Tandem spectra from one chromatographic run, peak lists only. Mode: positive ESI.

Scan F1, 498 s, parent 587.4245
177.1257(2), 211.0630(2), 221.1835(2), 275.1982(2), 278.2116(2), 286.2027(2), 291.1197(2), 292.1847(2), 293.2062(26), 294.2081(7), 301.6879(2), 313.0646(2), 315.1929(3), 317.2041(35), 318.2094(14), 319.2190(3), 331.1861(2), 335.2083(2), 400.2147(2), 449.7221(2), 454.1398(2), 487.3431(2), 501.4301(2), 569.4131(6), 572.4703(2), 585.2765(3), 585.4211(3), 587.4210(100)

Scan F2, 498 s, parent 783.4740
184.0719(51), 194.9960(80), 243.2077(25), 261.2147(35), 313.2690(55), 314.2768(22), 441.2994(24), 467.3636(24), 492.2796(23), 494.9138(22), 571.4744(64), 572.4817(21), 575.4830(25), 583.3350(29), 590.4806(22), 593.4510(35), 609.4607(35), 611.4586(99), 612.4553(60), 612.9819(22), 613.4548(33), 648.7343(24), 723.2024(21), 765.4610(99), 766.4742(55), 767.4578(44), 781.4699(40), 783.4769(100)

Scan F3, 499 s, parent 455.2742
163.1757(4), 195.0872(3), 218.1036(5), 221.1076(3), 229.1415(5), 262.1738(9), 287.2606(5), 300.8913(9), 305.0521(3), 313.1097(4), 315.1516(21), 322.8740(8), 327.0914(5), 340.1664(8), 353.2340(4), 362.3495(5), 369.0663(6), 370.3042(3), 372.1465(5), 372.8477(4), 386.1846(4), 389.2221(5), 411.3605(6), 413.2502(7), 414.2746(6), 415.3002(4), 453.2030(6), 455.2750(100)

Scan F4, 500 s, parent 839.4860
243.0884(6), 244.1232(7), 271.0835(6), 313.2632(6), 335.2491(9), 336.2467(8), 375.2450(12), 412.4343(6), 502.1727(6), 579.2818(7), 591.4907(15), 601.2662(11), 611.4552(22), 612.4563(9), 613.4702(100), 614.4777(47), 615.4854(24), 616.4996(9), 617.4997(7), 618.4747(7), 655.4594(11), 753.4257(7), 772.6715(6), 821.4712(6), 835.4919(8), 836.5673(7), 837.4827(16), 839.4888(38)

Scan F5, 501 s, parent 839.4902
230.9891(6), 301.2152(8), 313.2784(8), 353.2656(8), 375.2542(9), 377.2619(7), 437.1846(7), 497.3107(7), 508.4058(5), 561.3603(5), 562.1761(5), 579.2709(12), 580.2740(5), 603.2767(8), 609.4398(6), 611.4567(30), 612.4584(19), 613.4780(100), 614.4756(43), 615.4906(19), 616.4775(6), 617.4958(8), 745.8336(6), 808.5889(5), 835.1779(5), 836.5255(6), 837.5002(10), 839.4852(41)

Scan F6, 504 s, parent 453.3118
204.0378(2), 267.0890(1), 295.0922(2), 300.8964(2), 301.0572(2), 301.6769(1), 305.1858(3), 314.9737(1), 315.1567(2), 365.2066(3), 372.7001(1), 406.1924(2), 411.2183(1), 412.1625(2), 413.2610(5), 414.2617(2), 415.0405(1), 435.9060(3), 449.3572(5), 450.3685(2), 450.9531(1), 451.2777(4), 453.3106(100)

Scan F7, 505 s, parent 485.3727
210.9612(4), 234.0795(4), 260.1238(5), 265.0614(5), 313.7304(4), 322.8625(10), 329.1583(3), 338.8626(6), 339.2383(5), 342.8405(4), 363.0536(3), 374.8445(6), 377.1683(5), 399.2207(3), 400.8144(3), 414.3006(5), 429.3694(3), 436.3054(5), 441.2979(16), 442.2849(6), 442.9481(3), 443.3032(5), 455.1185(4), 459.1801(3), 467.3573(4), 482.3478(9), 483.3732(5), 485.3740(100)

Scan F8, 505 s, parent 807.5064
198.9615(10), 206.1741(9), 221.2252(11), 223.1884(10), 313.2694(18), 325.2327(12), 403.2044(9), 497.3012(25), 498.2954(16), 561.4708(9), 563.4631(21), 564.4644(11), 573.3247(9), 611.7552(9), 624.5006(11), 629.7332(12), 632.4933(11), 636.4295(10), 651.3835(10), 681.4139(24), 682.4354(11), 721.8145(11), 740.2212(12), 787.4447(11), 803.4954(11), 804.4885(25), 805.4844(54), 807.5062(100)

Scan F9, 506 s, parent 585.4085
207.1363(2), 227.1413(2), 269.1139(2), 280.1634(2), 291.1898(96), 292.1916(12), 293.1991(5), 294.2278(2), 300.2061(2), 305.0187(2), 308.0992(3), 315.1934(3), 317.2078(9), 318.2043(2), 319.2077(4), 320.2221(3), 331.1814(2), 339.1561(3), 405.8712(2), 485.3270(4), 486.3250(3), 501.3445(2), 522.2832(2), 537.6917(3), 567.6912(3), 581.8733(2), 583.4088(3), 585.4075(100)

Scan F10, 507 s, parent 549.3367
161.0573(11), 186.0850(4), 205.0771(4), 225.0724(5), 239.1193(4), 239.2376(4), 257.1917(5), 271.1255(5), 273.1129(4), 275.2028(4), 277.2051(6), 279.2359(5), 312.2756(4), 348.2795(5), 381.1403(5), 439.2397(5), 464.2480(4), 477.0119(4), 489.3111(18), 490.3298(4), 491.3268(5), 505.4206(5), 527.0286(5), 546.3078(5), 546.4030(10), 547.3350(4), 547.4467(12), 549.3301(100)

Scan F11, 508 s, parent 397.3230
241.1543(3), 308.8605(12), 373.7715(8), 385.2707(10), 397.3221(100)

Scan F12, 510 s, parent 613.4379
235.1340(4), 245.1102(5), 301.2036(5), 302.2086(6), 305.2748(5), 314.1763(6), 317.2071(47), 318.2046(5), 319.2190(22), 320.2228(29), 321.2381(11), 323.2177(5), 333.1953(14), 334.2110(6), 335.2162(5), 337.1165(5), 342.2742(5), 353.2101(5), 357.2710(11), 424.1809(5), 495.3562(4), 533.1045(5), 595.4191(10), 596.4119(7), 609.4083(5), 610.4067(16), 611.4216(16), 613.4394(100)

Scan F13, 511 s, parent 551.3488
183.0625(6), 197.0867(8), 207.0629(7), 225.0697(33), 274.0619(7), 278.2036(8), 293.1899(7), 294.1731(5), 298.3394(8), 319.1849(6), 338.8626(7), 342.0383(6), 347.1978(9), 379.2023(10), 437.2035(9), 438.1831(6), 439.1862(7), 462.7933(8), 489.3182(15), 490.2923(8), 491.3220(13), 492.3301(6), 493.3284(10), 498.3944(9), 530.4185(6), 549.3388(51), 549.4734(8), 551.3489(100)

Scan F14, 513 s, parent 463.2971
176.0922(3), 222.9028(1), 277.2688(2), 302.9293(4), 320.2906(3), 329.3434(2), 349.2200(1), 351.1769(5), 352.1638(4), 354.8052(1), 359.0565(2), 375.1778(1), 403.3210(2), 407.2337(2), 423.2916(3), 425.2976(2), 426.2973(1), 429.3166(2), 432.3068(1), 459.0981(1), 459.3440(1), 460.3829(2), 460.7660(2), 461.3125(2), 461.3894(5), 463.2964(100)

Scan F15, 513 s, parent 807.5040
183.1315(6), 194.9981(7), 198.9716(7), 283.0839(7), 285.2438(5), 313.2683(13), 314.2726(7), 333.1995(5), 349.2319(6), 364.2449(5), 400.8399(6), 470.2834(6), 497.3044(16), 512.2363(6), 551.2781(5), 552.2750(5), 563.4807(7), 564.4720(10), 631.4710(6), 707.2629(6), 709.4345(7), 745.4855(6), 749.4766(6), 785.5178(9), 801.3727(5), 804.4890(13), 805.4690(28), 807.5126(100)

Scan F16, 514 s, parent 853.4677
270.9807(12), 288.9909(12), 313.2697(13), 317.1974(13), 319.2258(9), 329.0255(12), 391.2423(8), 423.3374(8), 494.2759(6), 583.2443(22), 584.2547(10), 585.2560(6), 595.2214(6), 597.2225(10), 611.4655(8), 612.4544(10), 613.4825(21), 615.4783(6), 627.4545(8), 629.4694(55), 630.4685(19), 631.4839(37), 633.4820(9), 837.4688(7), 839.4790(25), 849.5049(11), 851.4594(27), 853.4684(100)

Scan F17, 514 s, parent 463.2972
222.9028(2), 240.0172(1), 270.2550(2), 295.3441(2), 308.0209(1), 320.8498(3), 337.1516(4), 341.1665(4), 351.1757(9), 352.1805(3), 353.1947(4), 361.3552(1), 399.8578(1), 407.2337(2), 408.2248(1), 420.2645(2), 421.2321(2), 445.3529(4), 460.9192(1), 461.3837(8), 463.2979(100)

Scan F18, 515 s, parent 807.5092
198.9721(17), 274.1252(5), 313.2746(25), 331.1970(6), 332.2070(5), 333.1995(7), 387.4384(6), 497.3086(31), 498.3037(7), 537.2631(5), 539.3359(6), 551.2733(7), 552.8894(6), 563.4620(15), 592.0042(5), 603.5372(8), 631.4769(11), 632.4860(16), 633.0649(5), 640.3675(5), 664.4147(7), 709.4443(8), 791.1378(5), 792.4471(5), 803.5148(11), 804.4915(23), 805.4803(40), 807.5110(100)

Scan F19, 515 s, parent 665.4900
279.1507(5), 307.2047(6), 315.2000(5), 341.0605(5), 349.2438(5), 353.2274(6), 356.1634(7), 357.2349(6), 358.1270(5), 374.2400(8), 391.1487(8), 399.2716(5), 407.3881(5), 409.2643(13), 411.1660(5), 458.7158(5), 461.3852(5), 489.3564(5), 491.3467(5), 509.4557(5), 518.4298(6), 522.4533(5), 523.4629(9), 622.0240(23), 629.4933(7), 660.4935(5), 663.4050(9), 665.4926(100)

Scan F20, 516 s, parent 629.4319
268.0797(18), 298.2654(13), 299.2570(13), 303.1194(20), 304.1176(13), 308.2559(13), 315.1931(35), 318.1949(16), 319.2363(31), 320.2563(16), 333.1595(12), 335.2138(24), 336.2159(19), 337.2335(16), 349.1988(14), 387.2323(16), 390.2415(25), 409.8105(15), 424.6537(13), 469.2472(23), 499.3008(64), 500.2942(26), 532.3688(17), 555.3954(13), 585.4771(13), 626.3932(21), 627.4653(17), 629.4370(100)

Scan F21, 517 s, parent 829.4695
184.0731(13), 272.0710(11), 291.1884(24), 313.2683(12), 314.2727(16), 349.2365(22), 365.2293(13), 420.3429(10), 464.3579(12), 527.2921(11), 531.2516(11), 576.2630(11), 587.4636(96), 588.4626(19), 589.4638(12), 603.4490(100), 604.4594(61), 605.4806(12), 655.4950(16), 735.2348(13), 769.0964(12), 772.5829(11), 813.4752(53), 814.4710(13), 825.5251(18), 826.5172(17), 827.5287(14), 829.4725(19)

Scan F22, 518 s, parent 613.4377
287.2066(1), 291.1959(1), 297.1927(1), 298.1917(3), 315.1873(29), 316.1904(7), 317.2080(12), 318.2079(3), 319.2302(2), 321.2367(25), 322.2377(9), 331.1970(3), 333.2020(4), 335.2147(3), 336.2159(2), 343.7381(1), 356.2355(1), 513.3454(2), 514.3738(2), 583.5198(1), 595.4295(5), 596.4300(3), 597.4315(1), 610.4653(1), 610.9200(2), 611.4255(19), 611.8814(2), 613.4382(100)

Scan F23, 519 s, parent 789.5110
184.0817(7), 195.0003(10), 197.0867(6), 198.9650(10), 212.0087(6), 280.2381(9), 301.2231(6), 313.2697(24), 483.4097(6), 495.3126(6), 497.2940(17), 498.3167(8), 532.3983(6), 533.2603(11), 535.2880(6), 574.4874(11), 581.0740(7), 592.2678(6), 595.4626(7), 596.4733(7), 613.4763(8), 614.4788(22), 767.4719(9), 768.4814(18), 769.4858(8), 786.2684(7), 787.4943(13), 789.5052(100)

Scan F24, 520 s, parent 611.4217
219.1310(3), 266.2771(3), 297.1765(3), 300.1951(2), 301.1899(4), 302.2529(3), 312.2531(3), 315.1903(37), 317.2060(17), 318.2052(5), 319.2196(47), 320.2206(19), 321.2348(16), 322.2407(4), 331.1750(3), 333.1919(4), 335.2043(3), 351.2003(5), 439.2931(3), 525.4055(3), 543.2342(3), 569.4392(3), 601.1904(3), 601.3311(3), 607.4540(3), 608.5117(3), 609.3979(3), 611.4180(100)

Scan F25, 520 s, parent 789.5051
176.9816(6), 194.9982(8), 235.1242(6), 261.2045(6), 309.2303(10), 313.2670(8), 381.2896(9), 382.3110(6), 492.2477(6), 495.2756(6), 497.2953(8), 509.2686(8), 533.2875(7), 572.7449(7), 595.4744(8), 613.4719(21), 614.4816(14), 615.4818(16), 619.5301(7), 664.0369(6), 713.4642(7), 717.7272(7), 767.4872(6), 768.4824(11), 785.4990(6), 786.5382(10), 787.5847(11), 789.5071(100)

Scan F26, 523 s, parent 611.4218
315.1905(15), 316.1948(3), 317.2048(9), 318.2124(2), 319.2204(88), 320.2243(13), 321.2284(3), 329.2401(2), 511.3300(2), 609.4183(2), 611.4225(100)

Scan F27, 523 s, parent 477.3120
153.0611(1), 253.0679(3), 282.2586(1), 304.1561(1), 305.1635(1), 316.1627(1), 322.7252(1), 330.1885(1), 351.1644(1), 365.1865(17), 366.1939(3), 367.1879(1), 417.3006(3), 418.2544(1), 419.3502(1), 430.0566(1), 431.3133(1), 432.3996(1), 435.2941(1), 436.3188(1), 439.7341(1), 442.8274(1), 468.2122(1), 469.3577(1), 471.3070(1), 474.3480(1), 475.3540(1), 477.3135(100)

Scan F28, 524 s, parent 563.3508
183.1057(6), 193.0801(6), 206.1192(9), 221.1551(8), 236.1315(8), 270.2445(5), 285.1402(9), 286.1381(6), 301.2674(6), 303.1624(6), 313.1888(7), 331.1854(6), 336.1440(8), 337.1282(7), 357.2108(5), 388.2167(5), 390.1911(6), 391.2297(6), 393.1996(6), 403.8191(7), 447.2382(6), 448.2534(14), 451.2175(8), 453.2302(7), 503.3258(11), 560.3860(82), 561.3877(53), 563.3532(100)

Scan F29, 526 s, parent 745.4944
194.9930(8), 243.2078(8), 261.2145(21), 313.2748(43), 314.2644(34), 315.2227(7), 317.2450(21), 318.2390(10), 376.8837(7), 394.2390(7), 523.4931(9), 549.4866(7), 550.4956(12), 551.5054(9), 563.9611(8), 571.4647(68), 572.4663(28), 573.4832(100), 574.4780(76), 575.4968(52), 576.4936(20), 577.5146(15), 625.4535(9), 685.4568(8), 687.9853(8), 734.6646(7), 742.4838(8), 743.5237(11)

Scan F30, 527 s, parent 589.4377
159.1055(3), 233.1171(12), 234.1185(2), 252.2271(2), 258.1945(3), 259.2199(3), 270.2341(4), 274.2202(3), 278.2887(4), 280.2086(4), 292.2013(3), 293.2048(5), 298.2315(6), 313.2677(3), 317.2003(7), 318.2062(4), 331.1840(36), 332.2022(4), 333.2004(11), 334.1793(3), 335.2149(5), 507.3975(3), 534.4300(5), 545.3609(3), 556.8235(3), 586.4141(7), 587.4272(60), 589.4338(100)

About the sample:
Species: Cyanobacteria
Acquired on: microTOF LC
Preparation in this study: Crude extracts and 75% and 100% MeOH fractions after C8 chromatography; analysed by LC-MS on a microTOF LC instrument.
Setting: freshwater
Method: microTOF LC
Material: culture extract
Data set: Freshwater Cyanobacteria Crudes and Fractions University of Hawaii at Manoa
